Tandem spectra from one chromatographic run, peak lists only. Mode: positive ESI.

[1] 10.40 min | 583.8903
226.953/999; 158.964/238; 200.946/186
242.920/138; 580.526/138; 362.931/131
282.318/117; 310.906/111; 281.139/102
581.413/100; 491.120/98; 550.349/98
581.363/96; 174.942/90; 240.180/86
243.934/86; 260.907/85; 430.913/83
309.199/81; 353.222/81; 107.965/79
310.857/79; 513.325/79; 159.964/77
305.950/77; 404.918/77; 326.891/75
256.949/71

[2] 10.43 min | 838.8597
430.914/999; 362.926/865; 226.950/739
498.904/438; 294.939/209; 158.962/155
566.893/112; 160.973/92; 540.885/88
362.670/79; 173.077/74; 432.919/73
512.961/70; 431.917/65; 571.038/65
701.451/65; 702.876/65; 227.950/64
633.279/62; 219.101/61; 393.293/57
634.872/57; 468.941/54; 636.865/54
363.933/52; 423.259/52; 459.157/52
492.546/52

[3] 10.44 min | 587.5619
226.949/999; 472.908/427; 294.939/385
158.964/333; 578.993/328; 295.931/307
404.910/302; 286.261/297; 406.919/291
430.893/286; 200.947/281; 324.205/281
454.177/270; 159.969/265; 362.932/260
216.918/250; 313.935/250; 540.913/250
347.274/245; 333.953/234; 537.946/234
363.941/229; 541.409/224; 585.563/224
577.993/218; 273.187/213; 265.968/198
380.920/198

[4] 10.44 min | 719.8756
226.950/999; 310.927/258; 362.920/240
311.931/238; 375.941/180; 158.959/175
294.936/170; 651.297/159; 106.955/152
599.880/152; 330.966/147; 336.938/147
218.086/142; 244.922/142; 333.957/137
672.843/134; 401.932/131; 312.984/126
265.278/124; 242.932/121; 381.300/121
538.837/121; 514.892/119; 243.941/114
379.916/114; 397.111/109; 402.966/109
464.889/109

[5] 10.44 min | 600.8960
226.949/999; 362.922/730; 430.912/397
158.961/381; 420.875/161; 294.924/148
464.855/143; 183.067/128; 566.339/123
397.885/121; 431.922/107; 498.900/107
467.283/105; 326.895/103; 562.457/101
394.881/99; 598.886/96; 227.950/94
502.884/94; 598.516/94; 336.927/92
467.214/92; 294.956/87; 353.103/87
200.947/83; 598.672/83; 396.869/74
468.350/74

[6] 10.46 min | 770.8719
226.952/999; 362.926/557; 430.917/358
294.937/235; 158.963/140; 363.939/91
498.902/78; 566.905/60; 664.700/54
336.937/53; 344.264/51; 701.731/50
518.854/46; 568.908/46; 328.226/45
433.937/45; 122.987/45; 432.920/45
605.910/45; 637.246/45; 706.843/45
333.970/40; 360.315/39; 414.966/39
703.445/39; 216.920/38; 385.234/37
472.904/37

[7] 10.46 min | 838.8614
430.915/999; 362.930/562; 226.952/525
294.940/245; 498.906/215; 431.918/179
158.965/151; 566.894/146; 702.877/132
499.910/84; 567.902/84; 702.927/65
473.315/63; 227.955/62; 439.147/62
568.395/62; 242.932/61; 307.235/61
498.815/61; 624.882/61; 634.876/61
835.567/55; 269.135/54; 432.936/54
500.906/54; 733.519/54; 428.268/53
770.846/53

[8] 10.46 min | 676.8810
336.932/999; 226.952/587; 472.910/400
200.951/353; 430.916/347; 294.932/329
404.920/301; 401.934/280; 498.899/255
265.880/203; 674.552/184; 232.911/172
265.964/172; 540.921/163; 268.965/160
362.925/157; 243.941/154; 582.897/151
635.890/151; 673.570/151; 375.947/148
338.950/145; 379.909/145; 446.899/145
164.916/138; 566.898/138; 394.880/135
473.896/135

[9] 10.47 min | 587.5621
587.555/999; 226.952/195; 158.962/139
336.932/89; 265.963/82; 227.988/72
439.106/62; 200.951/60; 245.130/60
150.121/59; 316.191/58; 404.920/58
95.087/56; 381.940/55; 329.157/51
234.888/50; 226.817/49; 243.217/48
409.145/48; 474.893/48; 177.042/47
243.938/47; 283.257/47; 363.932/46
430.924/45; 404.927/43; 492.461/43
453.137/42

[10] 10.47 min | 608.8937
200.952/999; 129.988/245; 226.952/192
265.965/190; 336.923/157; 268.939/152
266.967/147; 158.967/124; 205.082/120
134.999/112; 339.162/98; 268.961/96
281.949/96; 69.964/93; 486.196/91
82.087/89; 190.914/87; 285.297/86
270.993/84; 283.270/80; 294.938/77
328.342/77; 404.933/77; 519.948/77
605.425/77; 174.935/75; 197.971/75
437.260/73

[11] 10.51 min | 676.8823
336.927/999; 226.950/839; 404.915/476
472.900/440; 232.903/430; 362.922/386
265.956/330; 540.886/293; 430.923/260
584.912/220; 338.932/213; 294.937/206
267.959/203; 641.906/200; 234.907/190
401.951/190; 265.976/186; 325.202/186
307.225/183; 309.164/183; 608.425/183
541.232/180; 629.013/180; 160.972/176
337.933/176; 172.110/173; 259.895/173
469.918/173

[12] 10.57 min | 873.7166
226.947/999; 430.908/606; 158.961/582
702.875/527; 770.866/453; 401.936/333
362.923/324; 180.066/314; 311.927/291
562.418/291; 447.908/287; 521.132/282
634.878/282; 213.138/268; 336.934/259
243.948/254; 404.901/254; 545.462/250
672.826/250; 462.869/245; 854.843/245
506.431/240; 870.679/240; 212.128/231
431.918/231; 832.323/227; 374.910/222
693.843/222

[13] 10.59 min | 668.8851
226.950/999; 294.941/414; 362.922/397
498.902/267; 666.563/264; 430.910/247
158.963/226; 666.418/223; 634.888/220
566.870/209; 462.860/182; 552.980/182
629.561/173; 467.242/165; 397.125/162
531.872/162; 600.877/162; 488.810/159
462.244/156; 337.931/153; 404.915/153
635.848/153; 90.982/150; 396.887/150
149.024/147; 295.927/147; 420.882/147
666.529/147

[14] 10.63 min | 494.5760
160.972/999; 336.180/999; 158.963/876
431.270/835; 200.954/821; 289.156/821
223.089/725; 149.014/712; 227.943/712
226.951/684; 491.298/671; 217.917/643
90.977/616; 139.013/602; 218.912/548
363.213/548; 357.151/520; 408.785/520
367.810/479; 492.561/465; 361.157/451
490.915/451; 407.230/438; 371.222/383
220.265/301; 389.243/301

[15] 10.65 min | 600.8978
226.947/999; 430.907/544; 362.921/351
599.348/213; 566.882/180; 431.909/164
174.955/161; 158.967/159; 228.955/154
294.940/154; 368.114/148; 129.990/146
363.931/143; 469.936/143; 421.888/140
243.934/135; 336.931/130; 567.916/130
162.941/125; 561.961/125; 598.393/120
242.921/117; 427.145/117; 467.261/117
399.036/114; 434.896/112; 123.040/104
366.340/104

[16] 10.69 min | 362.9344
158.962/999; 226.951/760; 176.149/267
303.115/251; 159.965/243; 90.978/219
202.025/219; 193.086/211; 241.053/199
160.964/191; 346.217/187; 228.948/167
242.058/167; 251.172/159; 274.115/147
361.105/143; 361.169/115; 237.114/108
219.160/103; 357.796/103

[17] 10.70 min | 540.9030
200.951/999; 336.926/659; 226.949/520
538.583/354; 265.963/198; 266.970/149
268.951/149; 430.908/147; 107.970/144
310.934/139; 337.945/137; 514.877/137
158.963/132; 337.270/130; 334.953/127
270.977/125; 362.938/125; 401.935/122
129.986/120; 234.145/117; 295.147/110
134.998/107; 469.918/107; 267.965/105
270.276/105; 294.949/105; 363.924/105
538.310/98

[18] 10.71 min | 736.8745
226.949/999; 362.922/530; 430.915/463
667.376/289; 566.904/265; 158.965/235
228.950/210; 634.880/210; 464.880/192
703.868/189; 243.937/183; 533.207/183
498.893/177; 734.594/174; 446.891/171
624.839/161; 257.956/155; 425.926/149
341.106/146; 665.492/146; 227.954/140
569.864/140; 358.239/137; 466.832/137
200.953/134; 548.308/131; 465.216/128
702.859/125

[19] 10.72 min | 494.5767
226.947/999; 158.959/977; 493.046/777
366.120/644; 216.924/566; 376.173/555
230.232/500; 385.166/477; 261.040/455
270.309/455; 284.286/455; 336.224/433
261.172/422; 423.305/422; 352.906/389
492.551/377; 491.307/344; 475.276/300

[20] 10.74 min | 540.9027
200.950/999; 226.947/458; 129.985/326
265.960/293; 259.150/269; 339.150/174
173.076/170; 201.948/168; 538.598/168
95.088/159; 303.222/150; 158.965/138
497.276/135; 227.959/132; 407.153/132
537.315/132; 200.980/129; 243.936/129
132.986/123; 262.135/123; 252.868/117
183.007/114; 362.921/114; 197.973/111
198.002/111; 332.890/105; 307.084/102
539.356/102

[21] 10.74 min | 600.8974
226.949/999; 362.923/862; 158.963/494
430.912/275; 200.945/258; 90.979/254
498.905/230; 566.884/165; 363.931/147
457.829/141; 447.907/128; 327.898/126
313.144/124; 294.948/113; 501.167/113
465.226/106; 326.911/104; 432.917/104
565.308/104; 150.124/102; 227.952/102
502.879/102; 461.157/100; 500.918/95
562.081/93; 598.444/91; 286.899/89
284.867/85

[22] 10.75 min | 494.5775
226.954/999; 332.861/832; 409.240/805
223.208/749; 187.057/583; 397.283/583
390.981/569; 158.959/541; 439.271/541
288.949/500; 492.530/486; 218.914/472
263.125/472; 135.118/458; 490.981/458
446.025/305

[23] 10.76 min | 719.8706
226.949/999; 362.926/642; 265.964/238
158.961/193; 239.964/190; 245.109/188
242.925/161; 200.949/148; 401.934/145
446.903/135; 469.940/135; 472.904/135
311.930/132; 465.919/132; 405.899/130
310.929/124; 363.925/122; 423.164/122
129.982/119; 228.948/116; 243.941/116
336.927/116; 371.297/116; 498.922/114
587.292/114; 309.049/111; 431.925/111
630.247/111

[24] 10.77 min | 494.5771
492.294/999; 395.905/781; 158.962/749
270.300/734; 309.147/734; 357.018/687
343.225/656; 291.157/609; 226.950/593
492.453/515; 355.219/500; 159.961/468
212.152/468

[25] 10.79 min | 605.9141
200.952/999; 226.951/636; 158.965/545
265.963/486; 129.985/232; 336.921/200
268.948/195; 106.953/187; 603.522/174
537.339/163; 208.944/152; 242.931/147
570.852/147; 571.347/142; 478.827/139
172.115/136; 434.889/134; 444.919/134
266.976/131; 375.933/128; 435.877/128
197.971/123; 558.485/115; 227.959/110
404.914/107; 439.862/102; 237.974/96
447.900/96

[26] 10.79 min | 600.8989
226.950/999; 362.928/659; 430.913/520
431.930/220; 158.960/211; 498.928/169
336.933/166; 394.885/160; 398.059/148
320.871/141; 394.296/138; 219.028/124
150.123/122; 242.918/122; 372.149/120
200.966/117; 294.942/110; 493.147/110
260.949/108; 464.246/108; 200.948/106
379.930/106; 129.989/101; 379.899/101
464.156/101; 420.884/98; 557.033/98
565.979/98

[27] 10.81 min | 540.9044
200.951/999; 129.988/353; 197.971/301
158.966/189; 336.921/147; 467.387/142
474.349/127; 106.949/125; 197.078/120
226.948/120; 325.199/120; 142.937/118
265.963/108; 310.928/108; 135.007/98
242.940/98; 174.960/91; 362.918/91
538.330/88; 309.032/86; 224.878/83
538.597/83; 317.167/69; 398.238/66
539.166/59

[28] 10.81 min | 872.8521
226.951/999; 265.956/314; 498.904/295
362.919/210; 430.922/194; 158.964/171
703.890/171; 702.854/166; 869.664/157
566.887/152; 734.821/152; 869.737/143
871.188/143; 532.876/140; 600.554/140
460.908/138; 472.915/138; 666.854/138
294.936/132; 304.147/129; 666.815/121
801.633/118; 599.033/115; 660.128/115
760.829/115; 598.814/107; 635.887/107
653.909/107

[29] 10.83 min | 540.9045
200.950/999; 201.960/293; 226.955/256
158.962/225; 472.098/178; 198.967/175
305.137/175; 129.990/159; 265.965/156
135.004/153; 132.981/147; 355.258/147
230.933/134; 401.930/131; 524.235/131
308.995/125; 473.271/125; 252.971/122
280.997/115; 448.016/115; 133.986/112
475.226/112; 483.268/109; 336.929/94
311.283/91; 538.617/87; 539.079/59
508.533/50

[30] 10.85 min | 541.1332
200.954/999; 158.966/367; 226.953/294
284.327/225; 227.949/218; 309.128/218
357.235/218; 135.002/207; 384.184/203
279.109/196; 273.182/193; 538.585/193
340.986/182; 378.886/182; 221.117/178
312.110/160; 175.968/156; 485.293/156
243.944/153; 201.965/149; 231.929/149
228.950/145; 266.969/142; 129.994/134
475.327/127; 486.306/123; 222.893/120
196.847/109

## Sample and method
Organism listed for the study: Scleractinia
Mass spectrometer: maXis
Preparation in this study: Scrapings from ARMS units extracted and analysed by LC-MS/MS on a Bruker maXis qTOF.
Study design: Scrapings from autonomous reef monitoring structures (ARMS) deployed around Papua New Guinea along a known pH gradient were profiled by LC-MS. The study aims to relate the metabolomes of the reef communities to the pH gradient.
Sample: material: ARMS unit scrapings; setting: coral reef with pH gradient, Papua New Guinea; method: maXis qTOF LC-MS
Title: Papua New Guinea pH gradient ARMS
